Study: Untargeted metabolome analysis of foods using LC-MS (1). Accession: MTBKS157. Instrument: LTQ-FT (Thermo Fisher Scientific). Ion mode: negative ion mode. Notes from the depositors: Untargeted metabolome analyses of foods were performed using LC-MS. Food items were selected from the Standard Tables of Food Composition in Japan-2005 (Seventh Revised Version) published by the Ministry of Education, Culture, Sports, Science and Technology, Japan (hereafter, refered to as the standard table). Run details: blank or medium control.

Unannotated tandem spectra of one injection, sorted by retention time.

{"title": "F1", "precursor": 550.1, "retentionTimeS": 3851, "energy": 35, "peaks": [[454.2, 10000], [514.2, 8516], [219.9, 6431], [531.5, 4509], [201.9, 2484], [541.0, 2393], [461.3, 1615], [505.7, 1539], [512.3, 1461], [354.4, 1055], [301.3, 1005], [456.5, 956], [260.2, 942], [524.0, 933], [533.1, 906], [348.1, 889], [471.1, 823], [504.1, 819], [493.0, 779], [445.3, 611], [532.3, 595], [323.0, 540], [166.9, 492], [422.4, 466], [313.4, 462]]}

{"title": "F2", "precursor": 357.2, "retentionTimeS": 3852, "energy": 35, "peaks": [[339.2, 10000], [311.0, 1487], [341.3, 1288], [313.2, 1215], [199.2, 593], [323.4, 502]]}

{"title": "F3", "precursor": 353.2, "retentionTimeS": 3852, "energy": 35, "peaks": [[335.2, 10000], [337.3, 1320], [259.1, 1011], [306.9, 889], [317.2, 841], [315.8, 646], [257.2, 576], [309.3, 555], [308.6, 514]]}

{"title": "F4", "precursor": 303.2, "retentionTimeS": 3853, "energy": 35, "peaks": [[285.2, 10000], [287.3, 548]]}

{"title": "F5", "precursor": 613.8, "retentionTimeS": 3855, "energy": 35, "peaks": [[517.6, 10000], [597.1, 8179], [429.3, 7808], [570.3, 7651], [578.1, 4915], [407.2, 4602], [595.4, 4578], [519.2, 4304], [577.4, 3875], [565.1, 3870], [583.1, 3774], [567.0, 3696], [426.0, 3633], [465.3, 3474], [501.4, 3372], [611.1, 3115], [568.1, 3103], [598.7, 2791], [613.6, 2761], [590.9, 2581], [480.0, 2554], [503.5, 2380], [401.1, 2299], [457.8, 2250], [201.0, 2207], [550.5, 1796], [546.1, 1792], [374.2, 1768], [584.3, 1514], [387.1, 1481], [207.1, 1453], [430.9, 1423], [599.5, 1385], [383.0, 1315], [483.1, 1282], [540.4, 1278]]}

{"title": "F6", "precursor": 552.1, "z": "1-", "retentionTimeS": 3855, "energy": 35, "peaks": [[456.3, 10000], [221.8, 5610], [455.3, 3083], [220.0, 2754], [514.4, 2620], [506.0, 2224], [515.3, 2139], [533.7, 1943], [516.2, 1915], [477.9, 927], [462.3, 870], [203.6, 855], [405.1, 814], [449.8, 773], [454.3, 710], [406.9, 673], [404.3, 637], [205.2, 590], [496.0, 560], [451.0, 485], [536.9, 411]]}

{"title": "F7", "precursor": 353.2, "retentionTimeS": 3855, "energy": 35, "peaks": [[335.3, 10000], [337.2, 1096], [259.2, 846], [317.0, 715], [309.4, 687], [285.0, 635], [317.6, 522], [334.6, 409]]}

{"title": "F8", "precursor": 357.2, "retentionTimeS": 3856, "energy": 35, "peaks": [[339.3, 10000], [341.4, 1578], [243.1, 555], [297.2, 522], [313.2, 460]]}

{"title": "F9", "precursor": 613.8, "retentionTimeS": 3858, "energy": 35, "peaks": [[605.3, 10000], [567.1, 7305], [595.2, 4375], [569.9, 3848], [569.1, 3562], [577.2, 3552], [182.9, 3376], [609.8, 2866], [411.2, 2256], [525.9, 2229], [593.9, 2070], [442.0, 2040], [256.1, 1858], [595.9, 1835], [574.0, 1714], [472.4, 1561], [568.1, 1449], [523.8, 1394], [546.0, 1364], [283.1, 1306], [550.7, 1187], [545.0, 1186], [371.3, 1071], [431.9, 1039], [369.1, 1038], [509.2, 1038], [561.9, 1013], [574.6, 1011], [543.1, 1010], [295.0, 975], [578.0, 953], [559.6, 899], [259.2, 892], [554.8, 859], [250.9, 835], [498.3, 834]]}

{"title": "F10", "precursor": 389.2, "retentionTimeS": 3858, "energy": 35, "peaks": [[371.3, 10000], [343.1, 3118], [353.2, 2727], [247.1, 1608], [261.4, 1490], [292.8, 1456], [355.0, 1147], [227.4, 1109], [345.3, 1102], [311.1, 1102], [267.0, 1006], [327.6, 836], [217.1, 817], [257.2, 685], [335.8, 626], [371.9, 596], [375.3, 531], [243.2, 493], [344.5, 491], [231.2, 474], [303.3, 464], [331.8, 457], [346.0, 457], [171.0, 452], [229.0, 427], [207.1, 426], [162.8, 424], [341.3, 413], [185.8, 406], [204.8, 405]]}

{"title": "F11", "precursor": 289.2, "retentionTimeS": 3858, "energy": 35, "peaks": [[271.2, 10000]]}

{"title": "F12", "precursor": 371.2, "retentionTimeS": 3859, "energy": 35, "peaks": [[353.3, 10000], [327.1, 1333], [325.6, 1009], [335.2, 552], [309.2, 445]]}

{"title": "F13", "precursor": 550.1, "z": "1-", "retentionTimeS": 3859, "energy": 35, "peaks": [[456.3, 10000], [221.9, 9478], [515.8, 6431], [219.8, 3271], [455.3, 2966], [506.3, 2866], [203.9, 2264], [513.8, 1467], [454.2, 1456], [490.1, 1300], [220.7, 1270], [533.6, 1270], [424.2, 1142], [313.2, 1121], [514.5, 1088], [462.6, 1047], [458.4, 1020], [441.4, 981], [329.0, 920], [243.2, 901], [226.2, 787], [291.0, 768], [434.0, 629], [535.4, 591], [480.3, 549], [453.1, 542], [517.0, 534], [479.0, 483], [503.1, 479], [534.4, 479], [489.3, 468], [508.1, 455], [500.1, 433], [166.9, 421], [204.8, 411]]}

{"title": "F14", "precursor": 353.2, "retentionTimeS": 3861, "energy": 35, "peaks": [[335.3, 10000], [337.1, 2297], [309.2, 1759], [259.3, 1492], [316.9, 1057], [306.9, 447], [243.0, 428]]}

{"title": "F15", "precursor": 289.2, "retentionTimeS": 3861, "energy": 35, "peaks": [[271.2, 10000]]}

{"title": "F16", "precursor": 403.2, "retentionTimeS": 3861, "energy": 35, "peaks": [[385.2, 10000], [357.2, 6055], [303.2, 5903], [367.3, 5469], [289.1, 3547], [339.3, 3491], [343.1, 3286], [360.1, 2783], [315.5, 2695], [365.1, 2369], [311.1, 1946], [342.1, 1625], [261.2, 1564], [307.2, 1437], [397.2, 1414], [389.0, 1390], [373.2, 1310], [359.0, 1278], [205.6, 1169], [300.7, 1136], [309.5, 1127], [273.0, 1085], [371.7, 1057], [257.2, 1005], [331.3, 1002], [247.3, 953], [129.1, 881], [169.2, 798], [317.3, 785], [126.9, 765], [319.1, 728], [313.4, 684], [269.3, 660], [356.5, 645], [271.3, 551], [221.5, 549]]}

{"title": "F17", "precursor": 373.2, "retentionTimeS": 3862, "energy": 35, "peaks": [[355.3, 10000], [329.0, 1350], [337.3, 1161], [304.9, 771], [327.3, 543], [345.2, 535], [314.0, 499], [241.3, 442], [273.2, 436], [339.1, 436], [336.2, 433], [311.4, 417]]}

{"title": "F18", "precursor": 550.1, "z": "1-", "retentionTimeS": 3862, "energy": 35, "peaks": [[221.9, 10000], [456.1, 6641], [515.1, 6465], [514.0, 6270], [516.3, 3828], [203.7, 3140], [455.1, 2225], [427.3, 1676], [451.9, 1644], [536.6, 1633], [502.8, 1342], [534.9, 1245], [407.1, 1226], [219.8, 1122], [490.3, 857]]}

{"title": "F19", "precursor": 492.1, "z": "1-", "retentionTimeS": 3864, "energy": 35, "peaks": [[456.3, 10000], [454.2, 3477], [445.4, 3037], [455.5, 1863], [446.5, 579], [473.8, 557], [457.1, 413], [407.1, 404]]}

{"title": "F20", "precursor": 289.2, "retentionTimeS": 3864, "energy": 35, "peaks": [[271.2, 10000]]}

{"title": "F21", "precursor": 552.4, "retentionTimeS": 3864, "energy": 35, "peaks": [[456.2, 10000], [221.9, 4089], [515.5, 2222], [533.9, 1937], [514.2, 1676], [454.2, 1627], [516.2, 1586], [534.9, 1152], [507.1, 973], [536.6, 952], [517.2, 696], [288.0, 671], [221.0, 511], [289.0, 504], [391.5, 484], [203.9, 453], [404.9, 450], [461.2, 429], [508.1, 426], [493.5, 417], [353.4, 408]]}

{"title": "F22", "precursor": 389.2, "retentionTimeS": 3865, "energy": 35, "peaks": [[371.1, 10000], [353.2, 2734], [372.3, 2494], [275.5, 1605], [362.9, 1599], [343.3, 1597], [303.4, 1216], [293.1, 1190], [373.3, 1152], [346.0, 1066], [327.4, 986], [247.1, 939], [233.0, 931], [297.1, 883], [361.1, 863], [345.0, 818], [127.0, 798], [351.0, 797], [354.2, 773], [253.0, 742], [113.0, 649], [261.3, 648], [325.2, 531], [301.3, 496], [173.2, 426], [321.1, 422], [277.6, 421], [257.9, 421]]}

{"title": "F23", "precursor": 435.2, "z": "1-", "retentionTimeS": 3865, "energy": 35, "peaks": [[417.3, 10000], [353.1, 9678], [400.2, 8477], [283.1, 7510], [389.2, 6548], [391.3, 5620], [339.2, 5376], [418.2, 5332], [363.1, 4360], [416.6, 3845], [392.8, 3743], [329.6, 3088], [426.6, 3037], [213.1, 3025], [390.7, 3010], [398.3, 3003], [368.0, 2969], [399.3, 2805], [406.7, 2457], [254.9, 2197], [419.1, 1984], [372.3, 1957], [403.4, 1766], [355.3, 1700], [321.4, 1503], [263.2, 1191], [367.2, 1024], [335.4, 768]]}

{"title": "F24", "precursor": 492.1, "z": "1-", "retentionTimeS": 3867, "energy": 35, "peaks": [[456.2, 10000], [454.2, 3403], [445.5, 2595], [455.5, 1582], [474.0, 859], [446.5, 772], [474.8, 538]]}

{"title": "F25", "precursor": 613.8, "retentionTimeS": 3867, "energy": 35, "peaks": [[595.5, 10000], [409.0, 5098], [567.6, 4307], [575.1, 4124], [596.2, 3665], [576.9, 3054], [547.2, 2355], [614.2, 2124], [528.4, 1992], [465.0, 1886], [569.5, 1818], [455.4, 1655], [577.9, 1606], [544.9, 1328], [512.4, 1248], [255.5, 1109], [359.0, 945], [443.9, 926], [315.1, 898], [551.6, 871], [495.5, 819], [540.0, 791], [584.8, 730], [597.5, 667], [486.1, 638], [594.0, 577], [413.6, 516], [523.1, 515], [599.8, 412]]}

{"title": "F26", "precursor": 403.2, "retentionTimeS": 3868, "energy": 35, "peaks": [[385.2, 10000], [357.1, 5073], [367.4, 3628], [393.8, 2404], [302.6, 2264], [380.0, 1915], [368.2, 1901], [275.2, 1782], [339.6, 1753], [385.9, 1693], [343.5, 1599], [351.3, 1519], [289.2, 1331], [233.2, 1307], [299.3, 1196], [388.2, 1157], [317.3, 1141], [319.4, 1107], [310.9, 1078], [329.0, 1060], [335.4, 994], [247.0, 965], [245.5, 903], [365.2, 897], [137.0, 862], [215.3, 812], [261.3, 801], [288.2, 778], [170.9, 762], [293.4, 699], [316.7, 699], [149.1, 629], [327.5, 606], [287.4, 606], [258.8, 527], [400.5, 522]]}

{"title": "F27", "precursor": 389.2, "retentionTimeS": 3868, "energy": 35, "peaks": [[371.3, 10000], [343.2, 3821], [357.3, 2275], [303.3, 2036], [344.9, 1846], [289.4, 1816], [330.9, 1724], [171.1, 1373], [372.0, 1263], [360.8, 1218], [253.1, 1177], [354.5, 1063], [275.3, 939], [203.1, 872], [353.5, 795], [287.2, 787], [227.3, 723], [373.7, 673], [325.4, 668], [247.3, 646], [200.1, 605], [293.0, 589], [233.0, 544], [344.0, 521], [231.2, 483], [187.0, 466], [181.5, 454], [351.8, 450], [345.6, 444], [261.3, 420], [329.5, 408]]}

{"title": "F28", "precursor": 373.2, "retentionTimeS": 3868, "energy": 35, "peaks": [[355.3, 10000], [337.2, 1924], [327.2, 1624], [339.3, 1052], [354.5, 600], [304.8, 522], [329.2, 503], [257.2, 496], [357.0, 482]]}

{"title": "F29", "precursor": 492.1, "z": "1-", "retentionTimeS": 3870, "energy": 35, "peaks": [[456.4, 10000], [455.8, 5459], [454.3, 5249], [445.5, 2137], [446.5, 1470], [473.9, 1382], [473.0, 842], [448.2, 692], [364.2, 498], [414.4, 482]]}

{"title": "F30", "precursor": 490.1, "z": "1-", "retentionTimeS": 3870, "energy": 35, "peaks": [[454.2, 10000], [452.2, 596], [471.9, 557], [472.9, 412]]}

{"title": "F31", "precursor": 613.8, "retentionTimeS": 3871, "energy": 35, "peaks": [[595.9, 10000], [592.9, 5859], [613.9, 5166], [541.3, 5054], [555.0, 5044], [567.1, 5015], [578.2, 4841], [568.1, 4531], [595.1, 4236], [577.1, 3320], [537.2, 3169], [292.1, 3008], [602.8, 3008], [553.1, 2815], [569.7, 2800], [313.1, 2632], [528.2, 2192], [478.5, 2042], [557.6, 2014], [596.7, 1791], [517.5, 1780], [605.3, 1570], [583.8, 1569], [540.1, 1490], [299.4, 1459], [604.4, 1425], [276.8, 1249], [599.6, 1240], [551.3, 1194], [341.1, 1133], [597.6, 1018], [550.1, 803], [503.1, 718], [202.9, 717], [545.4, 696], [443.4, 684]]}

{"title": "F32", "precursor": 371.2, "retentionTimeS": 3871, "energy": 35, "peaks": [[353.3, 10000], [325.3, 1514], [327.2, 1324], [355.3, 1305], [335.1, 842], [279.6, 538], [328.0, 486]]}

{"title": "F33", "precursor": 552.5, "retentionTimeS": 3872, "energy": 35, "peaks": [[456.2, 10000], [516.1, 9321], [221.8, 9014], [514.1, 3203], [506.0, 2610], [507.0, 1971], [219.8, 1735], [533.8, 1588], [494.9, 1512], [537.0, 1404], [508.5, 1074], [488.0, 940], [407.0, 880], [543.2, 714], [200.8, 659], [400.1, 622], [403.2, 591], [454.3, 558], [493.1, 552], [484.4, 513], [502.8, 511], [457.0, 497], [524.9, 467], [166.9, 467], [179.6, 460]]}

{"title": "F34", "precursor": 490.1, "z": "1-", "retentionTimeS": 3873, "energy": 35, "peaks": [[454.2, 10000], [429.2, 417], [455.2, 414]]}

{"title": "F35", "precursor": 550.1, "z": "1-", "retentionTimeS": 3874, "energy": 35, "peaks": [[454.3, 10000], [219.9, 8550], [514.1, 6250], [202.0, 1479], [504.1, 1404], [512.2, 967], [506.8, 890], [452.4, 759], [535.2, 632], [503.4, 556], [460.5, 552], [399.2, 549], [495.9, 548], [499.4, 465], [446.2, 453], [532.4, 452], [436.2, 429], [541.2, 414]]}

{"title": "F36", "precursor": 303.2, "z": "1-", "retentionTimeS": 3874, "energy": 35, "peaks": [[285.2, 10000]]}

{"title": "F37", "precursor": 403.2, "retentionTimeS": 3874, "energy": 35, "peaks": [[367.0, 10000], [385.2, 7788], [357.4, 7725], [366.1, 6392], [365.1, 4771], [247.3, 3206], [233.1, 2964], [311.1, 2747], [339.1, 2671], [303.4, 2427], [355.1, 2343], [289.1, 2209], [291.2, 1997], [374.5, 1882], [349.6, 1615], [382.9, 1481], [360.1, 1364], [191.3, 1309], [154.2, 1245], [385.8, 1185], [301.4, 1173], [335.0, 1083], [315.2, 1048], [359.3, 951], [152.8, 935], [403.3, 925], [347.5, 898], [259.2, 757], [160.9, 726], [380.3, 673], [205.0, 672], [257.0, 642], [309.1, 629], [269.1, 622], [231.2, 616], [287.7, 604]]}

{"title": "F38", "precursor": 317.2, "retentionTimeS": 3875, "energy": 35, "peaks": [[299.3, 10000]]}

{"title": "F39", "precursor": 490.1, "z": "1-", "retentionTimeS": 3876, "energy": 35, "peaks": [[454.2, 10000], [452.2, 423]]}

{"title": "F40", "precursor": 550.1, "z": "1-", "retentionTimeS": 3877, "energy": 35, "peaks": [[454.2, 10000], [219.9, 4812], [514.1, 3291], [476.2, 1257], [503.2, 1254], [513.4, 1176], [532.1, 1140], [447.0, 1083], [526.5, 718], [201.9, 684], [512.2, 668], [471.4, 508], [496.1, 474], [268.9, 430], [462.2, 400]]}
